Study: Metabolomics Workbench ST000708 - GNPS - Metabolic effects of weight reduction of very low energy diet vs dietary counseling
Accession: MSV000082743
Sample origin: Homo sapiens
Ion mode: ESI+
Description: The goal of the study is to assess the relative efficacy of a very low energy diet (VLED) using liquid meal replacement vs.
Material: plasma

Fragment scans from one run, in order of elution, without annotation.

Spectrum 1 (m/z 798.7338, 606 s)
184.0742 ... 1
469.4284 ... 1
495.4367 ... 3
496.4406 ... 6
497.4505 ... 7
498.4434 ... 8
499.4506 ... 6
521.4528 ... 1
522.4615 ... 4
523.4672 ... 7
524.4689 ... 14
525.4704 ... 15
526.4808 ... 3
527.4824 ... 3
549.4879 ... 1
550.4648 ... 2
551.4928 ... 7
552.5010 ... 12
553.5012 ... 7
554.5202 ... 2
555.5182 ... 1
579.5289 ... 3
580.5282 ... 4
581.5339 ... 6
608.5689 ... 2
609.5656 ... 2
796.1819 ... 1
798.7329 ... 100

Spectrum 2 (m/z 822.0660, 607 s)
211.2056 ... 2
263.2372 ... 3
520.4443 ... 2
521.4554 ... 43
522.4586 ... 69
523.4703 ... 53
524.4734 ... 81
547.4704 ... 60
548.4738 ... 100
549.4858 ... 24
550.4894 ... 46
575.5019 ... 47
576.5048 ... 92
577.5167 ... 12
578.5204 ... 27
603.5322 ... 6
604.5366 ... 18
786.7017 ... 3
804.7153 ... 9
819.1138 ... 4

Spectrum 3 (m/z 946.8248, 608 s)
203.1791 ... 4
269.2257 ... 6
287.2375 ... 6
311.2375 ... 4
313.2701 ... 9
337.2725 ... 3
339.2891 ... 8
387.2901 ... 2
599.4998 ... 23
601.5183 ... 73
623.5043 ... 8
625.5173 ... 100
627.5331 ... 7
647.4999 ... 23
649.5171 ... 16
651.5281 ... 2
673.5166 ... 23
911.7399 ... 3
929.7585 ... 39
943.7550 ... 3

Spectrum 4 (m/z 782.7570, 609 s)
481.4214 ... 8
495.4406 ... 22
509.4564 ... 100
523.4717 ... 75
537.4872 ... 86
551.5028 ... 9
565.5181 ... 16
593.5469 ... 2

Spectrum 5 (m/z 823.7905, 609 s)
264.2399 ... 3
521.4532 ... 7
522.4599 ... 19
523.4651 ... 51
524.4733 ... 85
525.4791 ... 84
526.4811 ... 60
547.4728 ... 10
548.4745 ... 49
549.4794 ... 97
550.4838 ... 100
551.4930 ... 22
552.4975 ... 21
575.5031 ... 7
576.5060 ... 33
577.5109 ... 76
578.5153 ... 83
579.5246 ... 10
580.5279 ... 9
604.5392 ... 3
605.5408 ... 7
606.5457 ... 7
788.7004 ... 3
806.7240 ... 9
821.1165 ... 5

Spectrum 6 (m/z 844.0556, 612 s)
184.0675 ... 12
184.0822 ... 10
233.1830 ... 15
547.4685 ... 17
549.4882 ... 6
571.4709 ... 6
601.5269 ... 100
825.7853 ... 21

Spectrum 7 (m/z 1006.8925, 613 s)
101.1166 ... 9
102.1275 ... 100
575.4899 ... 9
601.4849 ... 12
603.5428 ... 12
1003.6276 ... 8

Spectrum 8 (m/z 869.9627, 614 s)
88.1143 ... 79
184.0766 ... 57
219.1599 ... 62
237.2381 ... 43
265.2711 ... 91
565.5068 ... 100
588.6049 ... 68
613.4850 ... 35
782.5436 ... 78

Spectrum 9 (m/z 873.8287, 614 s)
239.2365 ... 3
243.2105 ... 3
245.2253 ... 3
261.2206 ... 10
262.2244 ... 5
263.2358 ... 8
264.2397 ... 4
313.2732 ... 7
314.2774 ... 5
337.2732 ... 4
339.2888 ... 5
549.4863 ... 5
550.4893 ... 8
573.4847 ... 40
574.4881 ... 58
575.4995 ... 68
576.5026 ... 87
577.5153 ... 40
578.5187 ... 56
599.4996 ... 60
600.5033 ... 87
601.5176 ... 18
602.5176 ... 36
604.5359 ... 5
628.5363 ... 4
838.7331 ... 22
856.7416 ... 100
870.9811 ... 9

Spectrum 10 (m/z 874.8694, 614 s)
261.2212 ... 5
262.2242 ... 5
263.2348 ... 6
264.2398 ... 4
265.2484 ... 3
313.2732 ... 4
314.2766 ... 4
339.2870 ... 4
340.2931 ... 3
549.4796 ... 3
550.4891 ... 4
551.4932 ... 5
573.4849 ... 15
574.4886 ... 42
575.4969 ... 83
576.5038 ... 82
577.5086 ... 100
578.5193 ... 44
579.5231 ... 46
599.5013 ... 26
600.5043 ... 78
601.5093 ... 100
602.5195 ... 17
603.5253 ... 29
605.5385 ... 3
839.7383 ... 17
857.7467 ... 92
871.9813 ... 7

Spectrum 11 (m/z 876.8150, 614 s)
263.2333 ... 3
574.4827 ... 6
575.4980 ... 33
576.5031 ... 77
577.5084 ... 100
578.5159 ... 85
579.5199 ... 74
580.5273 ... 21
581.5253 ... 10
600.5059 ... 10
601.5101 ... 40
602.5154 ... 76
603.5206 ... 75
604.5339 ... 14
605.5403 ... 15
841.7440 ... 7
859.7559 ... 64
873.9799 ... 3

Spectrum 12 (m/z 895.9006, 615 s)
88.1121 ... 24
549.4807 ... 23
550.4830 ... 23
551.4788 ... 44
551.5107 ... 64
576.5095 ... 51
577.5004 ... 51
577.5225 ... 100
578.4993 ... 39
578.5242 ... 63
579.5199 ... 60
581.5565 ... 18
599.5048 ... 18
600.4971 ... 18
602.5289 ... 18
603.5411 ... 18
604.5402 ... 18
613.4672 ... 37
615.4977 ... 62
615.5896 ... 25
621.5538 ... 12
622.5423 ... 31
623.4919 ... 67
813.6842 ... 28
830.6689 ... 21
860.6996 ... 22
877.7148 ... 44
878.7104 ... 22

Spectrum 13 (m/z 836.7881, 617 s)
313.2739 ... 2
521.4496 ... 3
535.4705 ... 9
536.4722 ... 21
537.4857 ... 88
538.4900 ... 53
539.4924 ... 54
547.4728 ... 3
548.4780 ... 8
549.4821 ... 20
550.4899 ... 9
551.4938 ... 14
552.5015 ... 2
561.4866 ... 14
562.4891 ... 49
563.4979 ... 100
564.5084 ... 12
565.5107 ... 20
575.5012 ... 11
576.5050 ... 44
577.5132 ... 88
578.5226 ... 19
579.5248 ... 24
589.5190 ... 3
590.5206 ... 8
591.5298 ... 24
819.7368 ... 6
834.0934 ... 5

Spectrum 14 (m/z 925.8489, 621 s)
201.1629 ... 3
287.2362 ... 2
295.2399 ... 4
313.2562 ... 14
314.2602 ... 7
315.2680 ... 4
316.2706 ... 2
339.2899 ... 6
340.2911 ... 3
575.5013 ... 20
576.5049 ... 33
577.5168 ... 34
578.5208 ... 53
601.5172 ... 7
602.5209 ... 11
603.5334 ... 17
604.5363 ... 30
624.5072 ... 3
625.5175 ... 34
626.5211 ... 67
627.5318 ... 14
628.5366 ... 29
651.5323 ... 35
652.5366 ... 81
654.5533 ... 3
890.7628 ... 9
908.7744 ... 100
922.8410 ... 7

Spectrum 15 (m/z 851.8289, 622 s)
549.4819 ... 11
550.4881 ... 34
551.4937 ... 60
552.4995 ... 64
553.5076 ... 47
554.5100 ... 35
575.5006 ... 12
576.5050 ... 52
577.5084 ... 100
578.5124 ... 97
579.5244 ... 27
580.5263 ... 23
604.5339 ... 8
605.5378 ... 17
606.5420 ... 17
834.7462 ... 8
849.0589 ... 4

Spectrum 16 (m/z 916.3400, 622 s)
610.8732 ... 3
611.8774 ... 47
612.8842 ... 44
613.8868 ... 18
614.8994 ... 1
916.3375 ... 100

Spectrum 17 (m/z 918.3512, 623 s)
612.8845 ... 10
613.8890 ... 94
614.8930 ... 10
918.3501 ... 100

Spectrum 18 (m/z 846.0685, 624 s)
537.4681 ... 14
537.4909 ... 100
537.5146 ... 22
549.4821 ... 7
551.5052 ... 44
565.5400 ... 15
603.5208 ... 8
603.5590 ... 23

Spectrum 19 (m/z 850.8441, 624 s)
548.4725 ... 5
549.4834 ... 12
550.4890 ... 24
551.4979 ... 54
552.5053 ... 40
553.5089 ... 42
575.5025 ... 19
576.5056 ... 66
577.5112 ... 100
578.5210 ... 15
579.5232 ... 17
604.5363 ... 8
605.5404 ... 11
833.7479 ... 5
848.0502 ... 3

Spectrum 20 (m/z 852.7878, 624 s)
523.4706 ... 1
549.4741 ... 1
549.4975 ... 1
550.4906 ... 3
551.4957 ... 7
552.5033 ... 15
553.5090 ... 15
554.5130 ... 6
555.5160 ... 4
576.5042 ... 3
577.5131 ... 11
578.5182 ... 23
579.5189 ... 25
580.5260 ... 2
581.5355 ... 2
604.5374 ... 1
605.5422 ... 1
606.5535 ... 2
607.5502 ... 1
835.7551 ... 1
835.7781 ... 1
850.0685 ... 1
850.0830 ... 1
852.7867 ... 100

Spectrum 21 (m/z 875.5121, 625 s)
239.2363 ... 3
245.2255 ... 3
263.2363 ... 9
264.2393 ... 4
265.2518 ... 4
266.2550 ... 2
313.2734 ... 5
314.2759 ... 3
339.2880 ... 4
340.2917 ... 2
552.5032 ... 3
573.4860 ... 3
574.4888 ... 5
575.5002 ... 79
576.5037 ... 91
577.5149 ... 74
578.5183 ... 86
601.5157 ... 81
602.5197 ... 100
603.5345 ... 10
604.5325 ... 21
840.7502 ... 9
857.7513 ... 3
858.7590 ... 49
872.9936 ... 7

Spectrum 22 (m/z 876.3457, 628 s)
265.2503 ... 3
552.5049 ... 2
574.4889 ... 3
575.5018 ... 16
576.5060 ... 32
577.5161 ... 100
578.5212 ... 33
579.5245 ... 25
580.5364 ... 3
601.5171 ... 12
602.5211 ... 35
603.5306 ... 72
604.5355 ... 4
605.5375 ... 4
841.7549 ... 2
858.7599 ... 3
859.7671 ... 11
873.9935 ... 2

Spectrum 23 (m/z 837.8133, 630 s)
523.4744 ... 6
524.4747 ... 11
535.4707 ... 5
536.4753 ... 12
537.4885 ... 37
538.4910 ... 67
549.4889 ... 6
550.4884 ... 17
551.5032 ... 14
552.5067 ... 26
563.5024 ... 46
564.5069 ... 100
565.5178 ... 4
566.5220 ... 12
577.5180 ... 25
578.5219 ... 52
579.5330 ... 6
580.5369 ... 17
591.5305 ... 7
592.5375 ... 19
820.7482 ... 3
835.0992 ... 2

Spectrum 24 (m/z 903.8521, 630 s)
576.5057 ... 2
577.5144 ... 3
578.5236 ... 6
579.5225 ... 6
580.5278 ... 4
601.5135 ... 7
602.5224 ... 14
603.5346 ... 59
604.5378 ... 100
605.5461 ... 9
606.5502 ... 13
628.5404 ... 2
629.5436 ... 7
630.5505 ... 9
886.7902 ... 17
900.9306 ... 3

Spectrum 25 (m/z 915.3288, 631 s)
578.5206 ... 9
588.5081 ... 9
589.5176 ... 17
591.5319 ... 21
591.5651 ... 6
592.5378 ... 17
601.5198 ... 77
602.5226 ... 72
603.5423 ... 11
610.8781 ... 18
611.8771 ... 22
612.8959 ... 11
613.8922 ... 9
615.5332 ... 96
616.5387 ... 100
617.5538 ... 84
618.5539 ... 73
619.5605 ... 7
627.5360 ... 19
628.5178 ... 11
628.5422 ... 17
630.5583 ... 17
632.6502 ... 7
897.7850 ... 10
898.7955 ... 51
905.7410 ... 10
905.7745 ... 9
915.3315 ... 64

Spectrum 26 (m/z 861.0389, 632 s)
266.2483 ... 4
313.2780 ... 3
314.2763 ... 4
339.2865 ... 3
529.4816 ... 4
551.5079 ... 3
561.4886 ... 10
562.5555 ... 4
563.5018 ... 35
575.4991 ... 18
576.5258 ... 4
577.5164 ... 42
578.5181 ... 100
587.4976 ... 25
589.5081 ... 4
601.5127 ... 6
603.5325 ... 18
604.5341 ... 56
604.5819 ... 10
842.7451 ... 9
842.7933 ... 6

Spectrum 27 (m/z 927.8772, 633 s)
203.1787 ... 4
287.2333 ... 3
297.2556 ... 4
313.2666 ... 6
314.2732 ... 3
315.2669 ... 10
316.2679 ... 7
339.2864 ... 8
340.2908 ... 4
577.5173 ... 45
578.5206 ... 72
579.5300 ... 5
580.5319 ... 9
603.5311 ... 22
604.5356 ... 38
605.5468 ... 17
606.5506 ... 32
625.5114 ... 12
626.5217 ... 24
627.5325 ... 39
628.5345 ... 81
629.5472 ... 4
630.5499 ... 9
653.5471 ... 33
654.5519 ... 83
892.7750 ... 11
910.7910 ... 100
924.8566 ... 4

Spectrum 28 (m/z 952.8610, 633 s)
297.2580 ... 3
313.2616 ... 3
315.2668 ... 6
339.2866 ... 5
341.2836 ... 5
575.5025 ... 3
577.5166 ... 28
601.5182 ... 5
603.5317 ... 63
605.5463 ... 7
607.5582 ... 2
625.5179 ... 3
627.5334 ... 5
629.5478 ... 4
631.5638 ... 2
651.5286 ... 18
653.5472 ... 100
655.5630 ... 13
679.5627 ... 34
917.7967 ... 6
935.8032 ... 77
949.7927 ... 4

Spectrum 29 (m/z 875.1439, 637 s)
263.2360 ... 3
265.2454 ... 2
549.4761 ... 2
573.4883 ... 3
575.5012 ... 100
576.5027 ... 7
577.5197 ... 99
578.5381 ... 2
579.5383 ... 6
589.5292 ... 3
592.5282 ... 3
601.5184 ... 87
601.5519 ... 6
602.5293 ... 7
603.5285 ... 17
857.7474 ... 16
857.8545 ... 7
858.7527 ... 2

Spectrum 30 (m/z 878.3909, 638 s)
265.2508 ... 2
575.5030 ... 10
576.5055 ... 25
577.5143 ... 58
578.5202 ... 100
579.5241 ... 80
580.5355 ... 24
581.5397 ... 18
603.5331 ... 28
604.5365 ... 78
605.5397 ... 66
606.5540 ... 3
607.5558 ... 3
861.7806 ... 7
876.0018 ... 3

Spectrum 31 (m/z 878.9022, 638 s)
265.2502 ... 3
266.2549 ... 3
549.4861 ... 5
575.5023 ... 12
576.5046 ... 34
577.5126 ... 66
578.5192 ... 91
579.5228 ... 100
580.5348 ... 32
581.5382 ... 34
603.5320 ... 28
604.5358 ... 78
605.5389 ... 89
606.5508 ... 4
607.5560 ... 6
633.5756 ... 3
843.7624 ... 2
861.7808 ... 13
876.0060 ... 5

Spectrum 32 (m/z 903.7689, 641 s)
263.2355 ... 2
265.2509 ... 3
339.2874 ... 3
341.3038 ... 2
575.4977 ... 3
576.5041 ... 5
577.5139 ... 6
578.5195 ... 10
579.5309 ... 5
580.5358 ... 9
601.5161 ... 41
602.5193 ... 68
603.5307 ... 65
604.5339 ... 100
605.5475 ... 34
606.5497 ... 60
608.5654 ... 4
629.5468 ... 10
630.5505 ... 22
868.7783 ... 5
886.7896 ... 27
900.9280 ... 5

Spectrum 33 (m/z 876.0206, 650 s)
575.5037 ... 40
576.5065 ... 97
577.5207 ... 39
578.5235 ... 78
579.5457 ... 4
591.5391 ... 3
593.5461 ... 4
601.5190 ... 38
602.5206 ... 100
603.5386 ... 5
604.5356 ... 9
605.5500 ... 6
858.7592 ... 23

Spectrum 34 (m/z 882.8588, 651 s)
551.5016 ... 17
552.5045 ... 60
553.5098 ... 45
578.5218 ... 6
579.5262 ... 22
580.5307 ... 38
581.5353 ... 49
582.5440 ... 25
583.5467 ... 14
606.5561 ... 6
607.5627 ... 31
608.5674 ... 90
609.5692 ... 100
636.5935 ... 3
637.5973 ... 3

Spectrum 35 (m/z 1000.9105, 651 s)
88.1138 ... 11
603.5509 ... 1
899.7703 ... 1
1000.9173 ... 100

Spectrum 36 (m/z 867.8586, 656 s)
565.5187 ... 2
566.5209 ... 4
579.5346 ... 53
580.5379 ... 100
594.5547 ... 4

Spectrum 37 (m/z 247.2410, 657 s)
55.0563 ... 4
67.0568 ... 7
77.0400 ... 3
77.0495 ... 4
79.0555 ... 6
81.0686 ... 7
81.0831 ... 4
85.9477 ... 6
93.0697 ... 11
95.0867 ... 11
107.0878 ... 21
109.1025 ... 7
121.0989 ... 5
121.1078 ... 3
127.9549 ... 26
130.0541 ... 3
135.1161 ... 33
135.1356 ... 5
137.1420 ... 3
149.1284 ... 16
163.1452 ... 11
169.9659 ... 65
177.1650 ... 9
186.9931 ... 30
188.0939 ... 4
212.1296 ... 5
230.1493 ... 12
247.2427 ... 100

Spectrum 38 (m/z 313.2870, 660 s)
65.0397 ... 2
91.0554 ... 74
121.0263 ... 2
149.0230 ... 100
205.0836 ... 27
239.0689 ... 3
243.2092 ... 2
296.1935 ... 3
313.2887 ... 35

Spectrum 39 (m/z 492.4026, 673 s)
60.0829 ... 2
102.1288 ... 100
251.0473 ... 2
307.1057 ... 4
363.1731 ... 13
391.2943 ... 4
419.2351 ... 7
475.2997 ... 15
492.4026 ... 54

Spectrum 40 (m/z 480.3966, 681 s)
88.1135 ... 85
89.1172 ... 33
90.1207 ... 5
223.0619 ... 5
338.1978 ... 4
372.9876 ... 5
385.0088 ... 4
397.2150 ... 4
445.3480 ... 3
462.2861 ... 4
480.3988 ... 100

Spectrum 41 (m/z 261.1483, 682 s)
88.1093 ... 3
98.9752 ... 100
99.9785 ... 23
102.0917 ... 5
140.0003 ... 16
140.0144 ... 7
141.0035 ... 13
141.0354 ... 14
158.9978 ... 9
159.0122 ... 10
159.0331 ... 15
159.0476 ... 3
160.0011 ... 20
160.0327 ... 24
178.0684 ... 11
184.0910 ... 3
200.0618 ... 10
201.0248 ... 9
201.0572 ... 10
201.0684 ... 7
201.1055 ... 9
201.1629 ... 3
217.1742 ... 4
219.1275 ... 9
226.1796 ... 5
233.1536 ... 4
242.9726 ... 16
244.1224 ... 9

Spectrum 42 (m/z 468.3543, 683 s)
88.1117 ... 1
101.0618 ... 2
115.0732 ... 2
188.0422 ... 5
189.0479 ... 2
202.0472 ... 2
202.0612 ... 12
271.1149 ... 3
283.1819 ... 4
415.2048 ... 1
425.3367 ... 34
425.3574 ... 3
427.1576 ... 3
451.3711 ... 8
451.4337 ... 4
468.3567 ... 100

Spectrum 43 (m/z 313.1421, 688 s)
91.0556 ... 85
93.0325 ... 2
105.0291 ... 5
149.0234 ... 100
205.0864 ... 20
239.0726 ... 4
269.0306 ... 8
313.1451 ... 34

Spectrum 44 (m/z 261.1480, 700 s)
67.0676 ... 5
71.0921 ... 3
82.9952 ... 6
98.9753 ... 100
99.9760 ... 22
114.0718 ... 5
140.0014 ... 27
140.0172 ... 13
140.9565 ... 4
140.9666 ... 4
141.0016 ... 16
141.0152 ... 6
141.0369 ... 10
150.0643 ... 4
158.9905 ... 13
158.9997 ... 18
159.0328 ... 56
159.9960 ... 17
160.0372 ... 40
191.0867 ... 4
200.0194 ... 9
202.0747 ... 5
219.0669 ... 5
242.9720 ... 15
243.1266 ... 5
244.0959 ... 23
244.1191 ... 13
244.1413 ... 13

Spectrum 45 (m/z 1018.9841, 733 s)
577.5184 ... 6
605.5486 ... 12
633.5801 ... 1
661.6057 ... 1
689.6411 ... 1
691.6597 ... 1
717.6744 ... 15
719.6895 ... 22
745.7053 ... 10
747.7258 ... 1
773.7330 ... 1
1015.7032 ... 1
1018.9696 ... 100

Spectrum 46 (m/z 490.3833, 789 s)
83.0841 ... 2
83.0980 ... 1
84.0821 ... 1
88.1125 ... 1
100.1125 ... 46
149.0186 ... 2
161.0970 ... 1
391.2916 ... 4
473.3401 ... 4
473.4254 ... 2
490.3854 ... 100

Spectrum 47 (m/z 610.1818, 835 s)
73.0476 ... 1
147.0634 ... 1
221.0844 ... 10
266.9981 ... 7
281.0512 ... 8
326.9702 ... 2
355.0698 ... 45
400.9865 ... 5
415.0253 ... 2
415.0439 ... 2
490.2489 ... 1
505.9103 ... 1
577.1386 ... 3
610.1830 ... 100

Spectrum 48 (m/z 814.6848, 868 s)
184.0733 ... 20
185.0762 ... 2
763.5005 ... 1
779.5508 ... 2
814.6810 ... 100

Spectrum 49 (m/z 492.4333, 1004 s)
60.0823 ... 2
102.1283 ... 100
251.0459 ... 4
307.1093 ... 5
363.1702 ... 14
419.2344 ... 8
475.2957 ... 16

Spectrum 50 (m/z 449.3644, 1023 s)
59.0634 ... 100
102.1295 ... 2
366.1731 ... 5

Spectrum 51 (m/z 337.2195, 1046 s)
59.0643 ... 3
84.0829 ... 21
88.1152 ... 7
104.9923 ... 6
128.9548 ... 21
166.0612 ... 2
167.0795 ... 2
194.0884 ... 8
210.1335 ... 6
212.1341 ... 3
216.9458 ... 71
232.9655 ... 9
236.1397 ... 46
250.2218 ... 9
254.1161 ... 6
254.1494 ... 100
258.9403 ... 12
276.9363 ... 21
277.0119 ... 10
295.1416 ... 13
295.2092 ... 53
320.1764 ... 14
